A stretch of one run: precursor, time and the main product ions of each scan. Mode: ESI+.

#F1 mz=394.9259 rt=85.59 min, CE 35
295.1631	3
302.2690	15
303.2207	2
323.3434	2
337.2947	2
341.2289	6
348.3188	100
349.3880	22
353.2085	2
359.1599	1
375.3228	2
376.4615	13
377.3705	38
385.3486	4

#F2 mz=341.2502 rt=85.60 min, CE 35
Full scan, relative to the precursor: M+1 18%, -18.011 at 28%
107.0942	2
109.0327	3
121.0785	6
135.1538	10
149.1125	4
173.1380	3
183.0331	2
186.9785	3
231.1201	9
245.1278	5
247.2504	12
299.3469	2
305.2594	3
323.2588	100

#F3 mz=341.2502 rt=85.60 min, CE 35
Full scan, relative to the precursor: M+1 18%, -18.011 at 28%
109.0625	3
121.0853	3
135.0827	4
148.9971	2
165.1407	2
232.2037	2
233.1213	2
246.2794	2
247.2706	5
248.2866	3
296.3236	2
307.2523	8
315.3877	4
325.3226	100

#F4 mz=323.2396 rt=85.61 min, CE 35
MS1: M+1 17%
105.0096	11
121.1057	16
129.0881	12
135.1580	15
149.1573	13
163.0537	13
169.0289	20
183.1274	27
197.1604	22
247.2198	22
265.2831	15
267.2390	15
287.2020	18
305.2893	100

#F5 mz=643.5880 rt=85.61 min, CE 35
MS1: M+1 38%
286.8978	18
331.3341	28
360.3349	11
398.9243	11
487.5473	8
549.7548	8
583.7609	12
589.4560	8
597.3019	27
614.5731	13
621.0385	18
625.2567	100
626.3064	46
633.7986	12

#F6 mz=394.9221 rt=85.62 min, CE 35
239.2338	2
297.1854	2
302.3553	13
303.3784	3
321.3451	2
335.2197	2
337.3526	3
341.3083	7
348.3230	100
349.3108	29
353.0656	3
376.3251	14
377.3405	39
386.0633	2

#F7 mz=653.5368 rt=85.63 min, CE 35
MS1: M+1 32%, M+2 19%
322.8442	3
387.1044	2
389.3391	5
401.4471	3
403.3138	4
581.3614	2
599.7501	3
607.6904	2
613.5173	3
630.7714	2
633.0369	2
634.7686	16
635.6239	100
636.8901	5

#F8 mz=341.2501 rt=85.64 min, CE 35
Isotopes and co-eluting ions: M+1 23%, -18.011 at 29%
109.1021	4
120.9302	3
123.1073	2
135.0800	3
172.9050	2
183.1020	2
231.1214	2
232.2054	2
249.1946	3
301.0519	3
306.1242	2
307.2473	8
324.3651	50
325.3355	100

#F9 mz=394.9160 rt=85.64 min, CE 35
267.2335	2
302.2538	11
303.3326	2
304.3730	1
307.2386	2
337.3384	2
341.3041	4
348.3000	100
349.3802	20
353.1800	1
358.7032	2
376.3045	13
377.3811	37
382.4251	2

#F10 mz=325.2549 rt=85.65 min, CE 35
109.0488	3
157.1095	9
169.0019	4
171.1196	7
183.2216	3
185.0966	4
212.1932	3
247.2676	14
249.2468	3
267.0793	3
268.1974	28
269.1990	100
297.2738	3
307.2190	41

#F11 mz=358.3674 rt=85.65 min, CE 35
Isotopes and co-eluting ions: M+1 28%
102.1164	8
106.0780	23
202.1768	11
268.2622	8
270.2643	6
286.2240	6
300.3695	4
317.0215	9
322.2838	13
326.3558	5
331.3078	5
337.2748	6
339.8042	100
349.2785	9

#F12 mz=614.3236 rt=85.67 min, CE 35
331.0779	28
351.4034	14
481.3652	17
515.4766	23
554.5204	14
567.7957	37
568.5171	17
578.3592	14
581.7380	14
587.6755	13
595.6635	66
596.4833	100
597.3487	29
598.5032	22

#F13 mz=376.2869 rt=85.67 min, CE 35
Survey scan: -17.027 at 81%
218.0546	17
232.1678	11
263.0699	20
314.7641	11
329.1985	11
330.6859	18
335.2841	20
341.3391	62
348.3966	15
352.3883	11
353.1293	23
358.3226	100
359.1621	26
367.0771	15

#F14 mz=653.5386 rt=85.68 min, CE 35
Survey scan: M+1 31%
265.2899	4
309.2579	2
323.3968	10
383.2621	3
387.2054	2
397.3398	3
401.4147	2
402.8115	4
403.4182	4
541.7031	2
593.5375	5
607.4540	4
635.0215	25
635.7072	100

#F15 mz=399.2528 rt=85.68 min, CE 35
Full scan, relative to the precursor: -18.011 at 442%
124.9952	6
241.1844	7
255.1961	12
283.2322	9
296.3686	28
297.3450	14
299.2806	5
311.3698	28
339.3439	6
358.0632	6
363.0724	5
370.6824	5
380.3684	21
381.3146	100

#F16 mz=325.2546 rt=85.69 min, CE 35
121.1027	4
130.9118	3
143.0993	5
157.1242	6
171.0994	9
184.9855	8
213.1628	4
247.2203	15
267.2959	6
268.1741	27
269.2111	100
289.1927	4
297.1151	4
307.2601	52

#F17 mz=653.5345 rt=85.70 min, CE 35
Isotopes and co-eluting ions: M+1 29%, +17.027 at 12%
265.2457	4
323.3699	6
350.9824	2
387.4539	5
401.2468	6
403.4040	3
537.5750	3
593.5150	3
599.7216	4
607.1907	3
617.8430	4
634.8540	11
635.7665	100
636.7597	3

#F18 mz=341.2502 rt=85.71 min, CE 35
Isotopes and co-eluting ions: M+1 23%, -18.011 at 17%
106.9224	3
121.0704	10
135.0372	12
136.0745	3
149.0655	5
173.0466	4
231.1561	15
232.0566	5
247.2530	11
248.2254	5
305.3338	4
306.1973	3
323.2627	100
324.2939	83

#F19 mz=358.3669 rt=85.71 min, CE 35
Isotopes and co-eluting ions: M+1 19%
102.0454	1
106.0821	3
286.3537	1
312.3826	3
340.3743	100
341.4139	9

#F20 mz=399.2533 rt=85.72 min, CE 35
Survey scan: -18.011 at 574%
151.0789	9
227.0092	8
241.1958	9
255.2069	9
269.0501	9
283.2184	12
285.3407	6
297.3406	10
299.3236	7
311.2270	30
327.2300	6
339.1429	6
363.3615	7
381.2677	100

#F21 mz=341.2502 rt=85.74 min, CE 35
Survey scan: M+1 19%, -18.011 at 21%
106.9718	3
121.0284	9
135.0847	10
136.0122	3
157.1447	3
231.1209	12
232.1200	4
245.1949	6
247.2935	14
248.2601	4
305.2540	5
306.3768	3
323.2922	100
324.3187	68

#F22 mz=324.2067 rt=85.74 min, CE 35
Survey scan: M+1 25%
183.0445	1
212.0978	4
268.1640	100
305.2676	1
306.3279	2

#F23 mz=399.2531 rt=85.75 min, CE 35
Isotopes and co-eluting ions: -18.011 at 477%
212.9007	7
241.1667	8
255.1820	8
269.2119	10
283.1487	6
296.3195	38
297.3243	13
299.1045	8
311.2248	37
324.2638	6
353.2649	12
363.3383	9
380.3978	17
381.3217	100

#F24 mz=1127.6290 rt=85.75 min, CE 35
454.2605	83
528.3801	46
671.2328	18
714.8384	30
808.5189	35
833.6643	43
844.7548	74
846.9834	32
875.0247	17
948.9761	37
1062.8196	100
1108.7783	24
1109.6991	23
1112.3894	49

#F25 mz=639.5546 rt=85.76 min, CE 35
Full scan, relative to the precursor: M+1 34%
249.2734	9
371.0197	20
387.1451	28
388.7118	21
389.3932	39
390.2924	16
406.8609	30
553.1835	8
605.1943	6
611.6071	26
612.6774	8
621.6669	100
622.5158	57
623.4810	9

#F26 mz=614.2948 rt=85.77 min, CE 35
307.3571	31
425.2352	36
485.5579	27
487.2073	23
521.4125	22
536.6320	25
567.6858	29
568.2919	38
568.9222	45
578.1022	52
595.4536	86
596.3775	100
597.1776	53
599.5118	23

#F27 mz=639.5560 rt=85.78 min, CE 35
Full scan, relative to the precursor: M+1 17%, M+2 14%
219.0844	8
313.3010	11
369.3809	9
371.0500	18
387.1930	15
389.3236	24
406.4553	9
407.1223	21
579.7104	6
611.5251	17
620.9302	28
621.5649	100
622.4982	12
630.1979	8

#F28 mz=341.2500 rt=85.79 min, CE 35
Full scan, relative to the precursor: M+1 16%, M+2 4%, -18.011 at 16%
121.0409	6
135.0226	10
136.1216	4
173.0431	5
231.1025	15
232.2126	4
245.2357	4
247.3008	11
248.2946	5
305.3617	4
306.3464	3
314.3822	14
323.3054	100
324.3188	66

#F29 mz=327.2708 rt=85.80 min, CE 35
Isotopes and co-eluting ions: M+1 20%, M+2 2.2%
123.0850	3
130.9187	4
151.0757	3
185.1685	4
215.1213	5
249.0777	3
251.0295	8
252.8990	7
283.2439	5
287.8501	4
293.2629	7
297.3118	6
311.2715	100
312.1354	5

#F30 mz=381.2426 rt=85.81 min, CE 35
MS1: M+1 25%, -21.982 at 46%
319.3867	1
321.3373	1
323.2073	1
325.3329	1
335.1044	3
345.1483	1
363.3227	100

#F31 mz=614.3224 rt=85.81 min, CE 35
222.9293	9
315.0167	10
361.0215	12
416.0084	12
447.4366	13
479.2778	12
509.5709	16
567.8768	17
568.5187	18
586.7997	16
590.5593	13
595.7490	100
596.5054	46
597.5528	35

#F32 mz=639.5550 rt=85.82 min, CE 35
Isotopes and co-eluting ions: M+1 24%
204.8874	6
337.3702	7
369.4012	15
371.3346	16
387.3346	23
389.2946	50
407.2469	15
539.5624	7
553.5147	6
603.4151	8
611.6531	15
620.7712	29
621.5384	100
622.5206	16

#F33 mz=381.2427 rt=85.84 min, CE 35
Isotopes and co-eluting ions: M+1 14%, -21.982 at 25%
241.2530	1
321.1784	2
322.1811	1
323.3495	2
335.2029	2
337.4192	1
345.2858	1
352.7951	1
363.2959	100
365.2740	1
371.4578	3
372.2977	2

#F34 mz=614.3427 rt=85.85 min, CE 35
472.1892	15
518.2760	12
541.6663	18
567.3322	39
568.4363	15
569.2486	14
571.6570	13
581.8231	12
582.7273	12
591.2353	12
592.1323	16
595.3928	64
596.3505	100
597.5108	27

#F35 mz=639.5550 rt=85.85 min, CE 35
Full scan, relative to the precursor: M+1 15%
249.2202	7
312.9113	8
369.3755	9
371.1631	20
387.3705	21
388.3633	12
389.3564	33
407.0998	41
434.8095	7
611.6566	12
620.7880	36
621.4731	100
622.4710	19
630.7388	7

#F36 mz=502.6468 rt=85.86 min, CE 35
278.2995	14
335.1378	13
405.0482	16
438.9157	15
445.4886	29
453.1957	16
456.0309	35
461.2768	26
466.3583	21
467.5311	13
480.5230	12
484.4338	88
485.4434	100
493.2195	16

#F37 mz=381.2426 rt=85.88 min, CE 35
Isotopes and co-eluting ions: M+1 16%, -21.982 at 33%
308.8687	1
323.2917	2
335.1608	2
337.0514	2
339.7141	2
353.2224	1
362.3362	5
363.2854	100
366.3554	2
371.9320	2

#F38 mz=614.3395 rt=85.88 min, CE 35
295.2361	13
331.1089	18
467.4407	18
481.3036	12
521.1882	13
567.7392	43
568.5307	24
578.0125	21
578.8026	17
591.0729	12
595.6127	100
596.4829	86
597.2889	31
605.4066	16

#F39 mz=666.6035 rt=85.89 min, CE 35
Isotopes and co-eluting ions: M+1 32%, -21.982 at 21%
255.0150	12
465.3756	12
568.8319	22
599.9980	18
608.9684	16
612.4914	12
620.6063	26
621.4955	17
622.3039	16
643.0313	18
643.7477	15
648.6800	100
649.7314	19
651.1179	15

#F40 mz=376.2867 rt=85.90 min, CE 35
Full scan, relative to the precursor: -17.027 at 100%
227.1088	20
234.8613	16
272.1290	12
296.1668	11
304.3075	20
313.3279	28
331.2341	49
334.9502	71
341.2387	75
349.3082	13
355.7410	12
358.3320	76
359.1535	100
367.3539	20

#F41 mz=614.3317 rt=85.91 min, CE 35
271.7091	14
425.5195	19
525.2453	14
549.8509	13
553.7648	14
555.4069	33
564.4632	12
567.7524	38
573.2177	13
577.5568	21
581.8837	19
595.3930	41
596.4522	100
597.3165	30

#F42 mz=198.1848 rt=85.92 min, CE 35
68.9434	38
81.0113	53
83.0007	99
86.0694	22
92.9462	47
95.0328	55
96.9429	100
99.9699	45
107.0246	53
111.0481	26
114.1287	28
121.1036	55
128.1263	33
180.0783	34

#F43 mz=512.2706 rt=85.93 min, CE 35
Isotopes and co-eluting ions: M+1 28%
181.0579	13
264.7784	12
363.0923	14
431.4089	14
441.4894	14
449.7129	17
451.8134	16
466.3872	13
468.8980	12
475.7061	16
484.5902	14
488.5624	24
493.5784	91
494.4434	100

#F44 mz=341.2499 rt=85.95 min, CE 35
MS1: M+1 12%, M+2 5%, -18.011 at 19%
107.0898	2
109.0392	2
121.1375	7
135.1200	9
149.1427	4
163.1347	2
173.0661	2
183.1051	2
187.0250	2
231.1323	7
245.1064	5
259.2181	2
305.2939	3
323.2799	100

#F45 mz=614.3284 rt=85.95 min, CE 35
311.3124	23
351.2603	20
470.7422	17
526.2696	17
527.6584	17
533.7978	17
554.8253	17
567.7595	66
569.2298	14
581.7828	25
595.4742	69
596.5465	100
597.5067	31
605.4652	24

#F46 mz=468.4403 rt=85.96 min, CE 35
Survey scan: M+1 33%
227.1191	1
298.3212	1
328.2547	14
368.4434	100
411.2012	1
412.4549	5
422.2486	2
423.3771	1
427.1687	2
450.1406	7
451.2760	3

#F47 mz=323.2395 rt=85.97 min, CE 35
105.0205	18
109.1459	17
121.0528	27
135.1216	28
149.0974	17
157.1114	18
169.0906	24
171.0655	16
183.1467	58
197.1350	22
245.2548	46
265.2066	13
281.2781	13
305.2784	100

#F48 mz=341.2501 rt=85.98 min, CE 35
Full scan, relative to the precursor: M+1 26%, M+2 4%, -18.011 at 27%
106.9820	2
109.0873	3
121.1011	6
135.1236	8
149.1432	3
169.0240	2
173.0235	2
187.0063	3
231.2051	7
245.1581	4
247.2021	8
299.2777	3
305.2311	4
323.3391	100

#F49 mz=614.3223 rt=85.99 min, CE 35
310.9814	11
373.3441	11
399.4474	10
487.0052	10
492.4354	8
539.3334	9
551.4216	9
567.6539	16
577.8043	13
578.6312	14
595.3350	31
596.2218	100
597.4521	33
604.7072	11

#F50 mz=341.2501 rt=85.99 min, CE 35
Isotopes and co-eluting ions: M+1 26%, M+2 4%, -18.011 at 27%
109.0859	3
120.9208	2
123.1147	2
135.1477	3
137.0787	1
232.2200	2
233.2221	1
247.2247	4
249.2942	2
273.3114	1
296.2799	2
307.3639	6
324.3017	41
325.2883	100

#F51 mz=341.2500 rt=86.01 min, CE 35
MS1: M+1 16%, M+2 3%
109.0612	2
121.0789	6
135.1074	8
149.1277	3
161.0916	2
169.1679	2
173.0387	2
187.0637	2
231.1745	3
245.2369	3
247.2043	9
299.1686	4
305.2476	3
323.2619	100

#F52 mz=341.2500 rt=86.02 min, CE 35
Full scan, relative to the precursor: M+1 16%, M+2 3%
108.0640	1
109.0679	3
123.0172	2
135.1149	3
137.0863	2
232.2417	2
247.0634	4
249.3096	3
272.9902	2
296.3294	2
301.1817	3
307.3424	8
324.2699	37
325.2917	100

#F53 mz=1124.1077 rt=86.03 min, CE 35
567.5682	36
648.2045	53
691.5125	45
751.2698	53
778.0685	51
859.3511	41
880.1473	44
965.7395	33
989.9989	100
991.1470	78
1074.3003	73
1077.7786	66
1086.9934	66
1105.4501	38

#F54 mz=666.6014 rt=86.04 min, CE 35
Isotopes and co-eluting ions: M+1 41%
296.3274	12
311.2175	15
396.2969	13
465.4969	10
523.4026	9
580.3602	17
604.9946	14
621.2053	14
623.1438	10
634.3616	13
642.6500	13
648.5204	100
649.6334	18
652.8480	18

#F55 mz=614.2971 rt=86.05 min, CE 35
287.1283	23
307.3684	25
441.3906	24
465.2473	42
484.9604	34
497.2413	23
553.5453	30
554.7079	29
567.6431	73
569.7027	23
581.8376	29
595.4876	100
596.3633	82
597.3065	52

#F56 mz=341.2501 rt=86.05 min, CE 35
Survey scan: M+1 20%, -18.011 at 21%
123.0028	3
135.0346	2
137.0550	1
175.0339	2
231.0307	1
247.2942	4
248.2768	2
249.2381	3
300.7160	2
306.2796	2
307.3774	8
315.3825	5
324.3069	48
325.2523	100

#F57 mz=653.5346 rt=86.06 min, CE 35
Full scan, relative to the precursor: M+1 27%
323.2821	4
401.2981	2
403.1082	4
407.1343	2
507.2433	2
593.5970	3
599.7250	2
607.2676	2
611.6346	2
612.2369	2
617.2963	2
632.5112	3
635.5766	100
636.7181	3

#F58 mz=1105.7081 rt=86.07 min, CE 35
563.4219	35
622.5056	27
677.6793	27
678.8818	36
719.9984	35
737.8509	91
796.1588	42
797.7429	25
853.7119	23
869.0876	31
1048.0159	100
1050.2026	79
1062.4232	41
1069.5527	22

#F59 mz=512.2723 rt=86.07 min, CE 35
287.0918	15
427.4997	17
451.2395	17
464.4390	10
466.1463	22
470.4261	17
475.4929	12
476.4578	17
481.0638	11
493.5345	100
494.4302	70
495.3808	33
501.7476	12
503.2657	12

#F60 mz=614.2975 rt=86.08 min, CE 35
287.2613	16
346.0329	16
348.4148	17
525.6870	28
553.4798	38
565.4627	19
567.6346	66
568.6235	37
569.9997	21
572.4265	25
592.2775	18
595.5530	100
596.3695	95
597.5969	40

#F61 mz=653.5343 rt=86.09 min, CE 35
247.2468	2
323.3524	7
401.0582	3
401.8770	2
406.8401	2
443.4825	2
445.0652	2
453.3414	2
595.5811	2
607.5374	3
617.9821	2
629.6359	3
635.5165	100
636.6223	5

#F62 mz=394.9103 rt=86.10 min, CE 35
279.1555	3
297.2017	4
302.3248	10
334.3025	4
335.2803	3
339.3539	3
341.3570	6
348.2902	100
349.2995	26
353.9422	5
359.2075	3
372.3125	3
377.4406	56
385.3765	3

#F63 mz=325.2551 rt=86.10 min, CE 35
121.0048	3
129.0602	4
143.1020	4
149.0837	3
156.9895	7
171.0997	6
185.1825	3
197.2332	3
247.2783	10
267.2099	4
268.1826	33
269.2755	100
279.2141	3
307.2103	52

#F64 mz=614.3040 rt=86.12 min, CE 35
266.9482	15
279.2300	9
375.3694	10
481.2800	9
547.2274	10
552.8315	11
568.5209	11
584.6544	12
595.6339	88
596.4662	100
597.2928	26
599.3517	12
604.4146	13
606.0153	24

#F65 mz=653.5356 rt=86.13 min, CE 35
247.2678	5
265.2352	5
323.3029	7
389.2042	2
401.4280	2
403.1381	6
407.1450	3
467.6848	2
597.2408	2
611.8843	3
616.6392	3
621.9437	2
635.0854	34
635.7529	100

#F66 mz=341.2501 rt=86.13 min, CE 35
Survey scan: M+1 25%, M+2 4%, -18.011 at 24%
121.0985	7
135.1110	6
149.1406	2
169.0300	3
173.1435	3
183.0039	2
187.1050	3
231.2813	3
245.1467	4
305.2969	5
306.3316	3
314.3289	17
323.3034	100
324.3708	76

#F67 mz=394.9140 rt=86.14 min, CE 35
199.2136	2
259.9779	4
269.1070	2
301.3265	2
302.3741	12
321.3305	2
334.3267	3
335.2715	3
337.3123	3
348.3066	100
349.3738	21
353.8904	3
376.2850	20
377.2775	61

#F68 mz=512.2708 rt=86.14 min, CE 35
404.4655	18
420.3147	26
423.1700	21
437.8621	23
452.4426	16
457.8708	18
466.2720	40
468.4407	16
471.0827	21
476.1727	17
477.2535	18
490.3730	29
494.4236	100
495.4105	35

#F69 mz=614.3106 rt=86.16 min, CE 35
307.3285	16
311.0377	14
349.3226	11
462.1586	17
506.5984	11
539.4706	15
567.5686	29
569.6182	11
578.0944	13
578.7930	17
586.5538	13
595.4733	100
596.5024	90
597.2896	37

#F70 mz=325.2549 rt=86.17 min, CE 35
95.0446	4
109.0943	3
123.1463	5
157.1065	6
169.1270	4
171.1254	10
183.0399	5
185.1657	4
211.1096	3
225.1549	4
268.1776	25
269.2495	100
289.2042	3
307.2336	50

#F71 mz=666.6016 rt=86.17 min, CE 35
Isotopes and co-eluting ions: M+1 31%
295.0031	23
296.3506	32
390.6559	22
472.6898	24
507.2481	20
521.6209	19
546.3349	23
591.9875	20
606.4921	24
621.4288	32
622.5327	42
648.3503	100
649.2986	31
650.1069	20

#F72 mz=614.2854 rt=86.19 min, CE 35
311.2443	25
314.9246	24
322.9057	15
415.2783	15
465.8359	22
526.2678	15
553.4009	20
567.9786	46
577.3228	23
581.5383	16
590.6295	14
595.6246	100
596.3947	96
597.4848	24

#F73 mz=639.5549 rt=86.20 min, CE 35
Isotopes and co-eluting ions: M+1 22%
221.2040	7
369.3836	15
371.2836	25
387.1360	20
389.4086	45
391.1545	6
407.0613	19
551.2765	6
579.5439	9
593.4407	15
607.3213	6
611.3918	21
620.9001	44
621.6426	100

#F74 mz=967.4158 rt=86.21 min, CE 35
395.2088	30
461.3138	23
506.0298	20
597.4254	30
655.8578	24
698.7772	54
752.6026	24
795.7726	22
867.4091	28
902.8542	28
929.2719	20
938.5486	37
939.7576	33
948.3984	100

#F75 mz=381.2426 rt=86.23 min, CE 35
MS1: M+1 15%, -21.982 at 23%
307.2533	1
321.2753	2
323.2294	2
335.2481	3
345.3884	2
363.2297	100
372.3336	2

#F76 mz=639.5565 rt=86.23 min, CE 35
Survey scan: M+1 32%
205.0260	8
368.8688	8
371.1992	23
387.2506	11
389.3503	61
405.1399	8
406.7776	27
579.4703	6
598.2081	6
611.5295	20
613.0694	6
621.3875	100
622.4749	30
629.9394	9

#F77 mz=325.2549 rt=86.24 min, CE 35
121.1047	6
130.9869	5
135.1563	6
143.0051	7
156.9892	7
171.1246	8
213.1217	6
247.2952	16
249.2067	5
268.2944	34
269.2757	100
289.3362	7
307.2572	72
308.2012	5

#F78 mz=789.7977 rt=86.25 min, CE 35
467.5039	31
487.8531	31
509.5333	48
638.1901	30
662.3273	47
683.2932	30
716.2974	31
718.3771	35
729.8211	56
733.9967	27
743.9848	64
771.2516	73
771.9698	48
789.8029	100

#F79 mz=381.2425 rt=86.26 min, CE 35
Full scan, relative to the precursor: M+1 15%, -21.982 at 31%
237.2281	1
309.3678	1
321.2982	2
323.2123	2
325.2732	1
339.6876	2
345.3315	1
359.8437	1
363.2697	100
371.4422	2
372.3231	1

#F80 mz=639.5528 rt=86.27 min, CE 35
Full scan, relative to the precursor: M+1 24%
204.9523	6
369.2281	11
371.3748	11
386.7568	9
389.1934	32
406.7405	29
407.4162	6
553.5583	5
593.4122	5
594.5269	5
610.6412	6
611.5395	16
620.9409	28
621.6054	100

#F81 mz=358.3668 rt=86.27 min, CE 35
106.0984	4
184.2126	1
312.3378	1
313.2873	1
315.7624	1
316.9974	2
322.3950	1
340.3873	100
348.8710	1
349.7452	2

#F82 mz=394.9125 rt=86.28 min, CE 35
255.3071	5
283.2349	5
302.3050	16
307.1879	5
335.1349	5
337.3718	4
341.2481	8
348.3562	100
349.3227	22
358.2030	4
359.1940	5
376.3445	27
377.3537	75
385.3821	4

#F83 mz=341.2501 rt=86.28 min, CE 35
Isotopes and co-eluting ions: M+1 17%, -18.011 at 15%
121.0482	4
135.0250	6
136.0964	2
157.1219	2
173.0608	4
245.1376	4
247.2865	8
248.2421	4
296.2977	2
299.3280	3
305.2603	3
306.2830	4
323.3094	100
324.3143	79

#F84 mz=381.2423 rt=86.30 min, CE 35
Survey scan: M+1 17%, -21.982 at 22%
221.1542	1
279.0565	1
310.9156	2
321.3527	2
323.1351	1
327.2863	1
335.2310	1
352.7160	1
362.4299	10
363.3159	100

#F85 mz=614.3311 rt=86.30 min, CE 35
353.0762	15
415.2328	15
431.2933	12
511.3044	12
519.5190	12
554.7154	24
567.6793	38
577.3199	18
582.4514	21
583.0903	13
588.6008	34
595.4657	100
596.2786	76
597.3764	32

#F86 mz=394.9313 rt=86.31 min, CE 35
281.2801	4
293.2764	3
302.3203	10
307.2119	4
319.0228	4
336.2369	4
337.1624	5
341.4117	7
348.2971	100
349.2638	18
353.3121	4
376.3372	15
377.2745	70
385.8081	6

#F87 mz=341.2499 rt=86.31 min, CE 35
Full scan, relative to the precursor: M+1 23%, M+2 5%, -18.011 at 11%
121.0775	5
135.1571	5
143.0370	3
149.1563	2
173.0957	3
187.1611	2
231.1542	2
245.1045	4
246.1591	2
247.2223	7
259.3185	2
305.2912	4
323.2634	100
324.3959	67

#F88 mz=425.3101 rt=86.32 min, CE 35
281.2739	14
323.3572	10
353.3309	10
365.3526	35
367.3145	10
377.3557	10
379.2740	29
384.0821	10
389.3842	16
395.2125	12
406.6526	44
407.3925	100
408.2645	11
416.4754	12

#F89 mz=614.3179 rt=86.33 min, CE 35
307.3074	22
308.7199	24
369.2036	15
425.3788	14
483.6876	24
531.2951	13
536.6436	27
553.5569	28
569.6331	17
578.5529	15
582.5168	21
595.8312	100
596.7103	65
597.5834	24

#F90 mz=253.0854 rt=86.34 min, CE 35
135.1382	7
151.0866	100
152.0385	6
165.0489	8
175.0956	7
193.2145	8
197.1855	11
208.9750	7
211.2074	9
212.0795	6
217.2780	9
225.2094	20
235.2047	55
238.0931	16

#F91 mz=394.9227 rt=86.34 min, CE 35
239.2332	4
255.1924	4
280.9893	3
302.2976	18
335.4110	3
341.2317	4
348.3052	100
349.3625	20
352.3668	3
353.1792	3
353.9431	4
361.6925	4
376.3159	27
377.3211	61

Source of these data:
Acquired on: LTQ-FT (Thermo Fisher Scientific)
This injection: blank or medium control
Dataset: LC-MS analysis of parsley
